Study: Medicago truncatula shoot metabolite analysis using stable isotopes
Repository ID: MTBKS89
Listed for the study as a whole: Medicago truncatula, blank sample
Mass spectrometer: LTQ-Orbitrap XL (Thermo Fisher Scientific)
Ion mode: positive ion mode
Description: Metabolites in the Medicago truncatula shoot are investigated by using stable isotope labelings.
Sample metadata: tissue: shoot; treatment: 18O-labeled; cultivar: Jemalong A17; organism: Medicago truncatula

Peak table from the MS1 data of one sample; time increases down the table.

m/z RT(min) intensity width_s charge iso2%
205.082 8.71 1.9e6 18 1 6
130.098 9.69 7.7e5 8 1 1
302.135 9.85 3.5e6 7 1 2
146.092 9.88 6.9e6 7 1 2
158.118 9.88 1.6e6 7 - -
254.124 9.90 2.2e6 5 1 10
237.097 9.90 1.1e6 5 1 10
348.071 9.90 9.7e5 7 - -
286.150 9.90 8.0e5 7 1 7
133.032 9.90 7.9e5 7 - -
152.057 9.90 7.8e5 5 - -
159.121 9.90 7.8e5 5 - -
136.062 9.93 2.1e6 7 1 -
259.079 9.93 1.1e6 7 1 11
238.075 9.93 9.1e5 7 - -
316.160 9.93 8.8e5 7 - -
261.095 10.75 1.1e6 17 1 8
239.113 10.75 8.1e5 17 1 7
256.139 10.75 7.5e5 23 - -
205.082 10.82 3.3e6 7 - -
163.060 10.82 8.5e5 9 - -
205.082 10.91 6.2e6 11 1 7
163.060 10.94 8.5e5 13 - -
195.088 11.00 7.9e5 11 1 -
256.139 11.06 7.3e5 13 1 8
332.134 11.38 2.5e6 15 1 5
145.050 11.41 1.7e6 9 - -
163.060 11.44 3.2e6 17 1 5
439.179 11.44 3.1e6 16 1 11
231.084 11.47 9.2e6 16 1 6
226.129 11.47 5.8e6 16 1 6
436.171 11.47 5.7e6 15 2 -
209.102 11.47 5.1e6 15 1 6
332.123 11.47 3.2e6 16 2 -
540.218 11.47 1.5e6 11 2 -
163.060 11.50 3.0e6 9 1 8
145.050 11.50 1.6e6 11 1 4
228.076 11.53 1.7e6 30 2 -
291.105 11.76 1.7e6 12 1 6
286.150 11.76 1.0e6 10 1 6
314.181 11.76 9.7e5 10 1 5
163.060 11.89 7.4e5 23 - -
132.102 12.14 3.1e6 9 - -
223.096 12.18 1.1e6 15 1 2
132.102 12.32 1.3e7 6 1 2
132.102 12.39 1.6e7 8 1 2
388.182 12.39 1.4e6 6 1 9
314.091 12.51 2.8e6 7 2 -
315.093 12.51 2.7e6 7 2 -
332.134 12.51 7.6e5 7 1 -
316.095 12.51 7.3e5 7 2 -
388.136 12.54 3.7e6 7 1 7
182.081 12.54 1.0e6 7 - -
241.155 12.62 1.0e6 27 1 2
492.172 12.62 7.3e5 7 1 13
132.102 12.68 1.5e7 7 1 1
132.102 12.71 1.9e7 7 1 1
442.192 12.71 2.8e6 11 1 11
328.124 12.77 9.3e6 14 1 9
333.080 12.77 3.4e6 16 1 9
268.104 12.77 3.3e6 7 1 4
311.098 12.77 2.8e6 14 1 9
293.087 12.77 2.5e6 14 1 7
275.076 12.77 1.8e6 16 - -
638.215 12.77 9.2e5 9 1 18
138.091 12.77 7.4e5 9 1 -
321.099 12.87 3.7e6 7 2 -
322.101 12.87 1.1e6 7 2 -
641.191 12.87 7.9e5 7 1 24
270.155 12.93 1.5e6 12 1 15
253.128 12.93 1.4e6 12 1 14
275.110 12.93 1.3e6 12 1 14
284.099 13.03 7.8e5 8 1 -
418.135 13.32 1.9e6 10 1 10
223.097 13.38 3.2e6 10 1 1
221.092 13.38 1.0e6 10 1 4
203.082 13.40 1.3e6 6 1 -
306.101 13.43 2.2e7 8 1 4
289.126 13.69 1.7e6 8 1 10
267.144 13.69 1.4e6 10 1 13
287.111 13.69 9.7e5 10 1 12
245.100 13.76 3.1e6 9 1 6
464.202 13.76 2.5e6 7 2 -
353.147 13.76 2.4e6 7 2 -
242.091 13.76 2.0e6 9 2 -
223.118 13.76 1.5e6 9 1 6
240.145 13.76 1.0e6 9 1 7
163.060 13.76 8.8e5 13 1 7
467.211 13.76 8.4e5 7 1 11
342.141 13.81 3.4e6 10 1 4
438.143 13.92 1.2e6 8 1 5
328.197 13.95 1.5e6 10 1 5
305.121 13.95 1.2e6 10 1 5
253.128 14.05 8.0e5 15 1 5
321.141 14.27 1.0e6 11 1 5
322.114 14.41 1.8e6 10 1 8
308.134 14.51 1.8e6 8 1 5
313.090 14.51 1.3e6 8 1 5
416.213 14.80 7.9e5 8 1 -
564.266 14.83 7.5e5 7 1 -
